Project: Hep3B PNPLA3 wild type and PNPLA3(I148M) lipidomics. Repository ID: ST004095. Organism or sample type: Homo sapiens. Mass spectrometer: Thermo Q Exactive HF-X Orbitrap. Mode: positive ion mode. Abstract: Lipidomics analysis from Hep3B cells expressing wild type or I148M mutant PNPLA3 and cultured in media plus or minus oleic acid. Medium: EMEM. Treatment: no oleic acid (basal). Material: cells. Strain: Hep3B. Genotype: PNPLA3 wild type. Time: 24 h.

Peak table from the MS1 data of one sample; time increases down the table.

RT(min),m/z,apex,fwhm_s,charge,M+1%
21.72,680.633,2.9e6,5,-,-
21.72,758.681,2.8e6,7,-,-
21.72,1532.437,2.2e6,5,-,-
21.72,1352.293,1.9e6,8,-,-
21.72,680.480,1.8e6,28,-,-
21.72,1531.434,1.4e6,4,-,-
21.72,663.608,1.2e6,6,-,-
21.72,285.242,9.7e5,12,-,-
21.74,1316.295,4.4e6,4,1,108
21.74,1300.263,3.8e6,4,1,112
21.74,1331.230,1.8e6,8,1,117
21.74,1989.952,1.6e6,4,-,-
21.74,1027.912,1.3e6,45,-,-
21.74,658.651,1.0e6,6,-,-
21.75,674.671,5.0e6,5,-,-
21.75,746.657,3.4e6,15,-,-
21.75,205.195,2.1e6,5,-,-
21.75,759.673,1.8e6,203,-,-
21.75,327.304,1.6e6,5,-,-
21.75,299.273,1.6e6,7,-,-
21.75,202.167,1.1e6,6,-,-
21.77,1309.251,6.8e6,4,1,94
21.77,247.242,6.4e6,5,1,17
21.77,273.257,5.7e6,6,1,28
21.77,229.195,5.6e6,6,1,25
21.77,203.179,5.2e6,5,1,17
21.77,233.226,5.2e6,5,1,19
21.77,219.211,4.6e6,5,1,17
21.77,217.195,4.5e6,5,1,15
21.77,201.164,4.0e6,7,-,-
21.77,313.289,3.4e6,5,1,20
21.77,261.257,3.1e6,5,1,23
21.77,651.607,2.6e6,5,-,-
21.77,1975.874,2.4e6,4,-,-
21.77,285.257,2.4e6,5,-,-
21.77,1353.297,2.3e6,7,1,44
21.77,725.688,2.3e6,61,-,-
21.77,221.226,2.2e6,4,-,-
21.77,245.226,2.2e6,6,-,-
21.77,255.210,2.1e6,6,-,-
21.77,207.211,2.0e6,4,-,-
21.77,219.760,1.9e6,4,-,-
21.77,219.649,1.4e6,4,-,-
21.77,271.242,1.2e6,6,-,-
21.77,386.378,1.2e6,7,-,-
21.78,371.434,3.8e6,8,-,-
21.78,367.287,3.5e6,6,-,-
21.78,235.242,1.4e6,6,-,-
21.78,231.211,1.3e6,4,-,-
21.78,372.446,1.1e6,7,-,-
21.78,368.280,1.1e6,7,-,-
21.78,241.195,1.1e6,7,-,-
21.78,218.984,9.7e5,4,-,-
21.80,1324.182,3.4e6,4,1,107
21.80,673.589,3.1e6,5,-,-
21.80,218.866,1.2e6,4,-,-
21.80,219.089,1.1e6,4,-,-
21.80,951.835,9.4e5,5,1,85
21.81,1345.250,7.2e6,5,1,92
21.81,747.661,1.1e6,4,-,-
21.81,724.660,8.0e5,6,-,-
21.83,694.649,7.4e6,6,1,48
21.83,1951.872,3.0e6,4,-,-
21.83,664.457,1.8e6,55,-,-
21.83,1028.916,1.0e6,12,-,-
21.83,381.352,7.4e5,5,-,-
21.83,403.233,7.0e5,21,-,-
21.83,902.816,5.8e5,10,-,-
21.84,720.665,7.3e6,4,1,53
21.84,1300.262,7.3e6,4,1,95
21.84,419.315,3.0e6,187,-,-
21.84,1276.192,2.9e6,4,-,-
21.84,998.910,2.0e6,5,1,76
21.84,925.819,2.0e6,4,1,61
21.84,1062.942,1.7e6,4,1,75
21.84,1334.249,1.4e6,4,-,-
21.84,723.511,1.0e6,21,1,64
21.84,890.853,6.7e5,12,1,85
21.86,1036.926,2.3e6,10,1,90
21.86,1924.854,1.8e6,3,1,133
21.86,681.483,9.8e5,17,-,-
21.87,1272.154,4.5e6,6,1,84
21.87,864.838,2.2e6,8,-,-
21.87,1005.857,1.1e6,26,-,-
21.87,527.435,8.1e5,13,-,-
21.88,1931.819,5.8e6,5,1,132
21.88,210.306,4.6e6,5,-,-
21.88,210.417,3.6e6,4,-,-
21.88,993.936,3.3e6,4,1,58
21.88,210.194,3.2e6,5,3,53
21.88,210.312,2.2e6,4,-,-
21.88,301.289,2.1e6,7,1,28
21.88,737.695,1.9e6,4,1,49
21.88,210.424,1.6e6,4,-,-
21.88,210.201,1.5e6,4,-,-
21.88,271.242,1.4e6,4,-,-
21.88,1290.209,1.4e6,5,1,105
21.88,625.591,9.7e5,4,-,-
21.88,571.461,7.6e5,18,-,-
21.88,1033.968,7.3e5,6,-,-
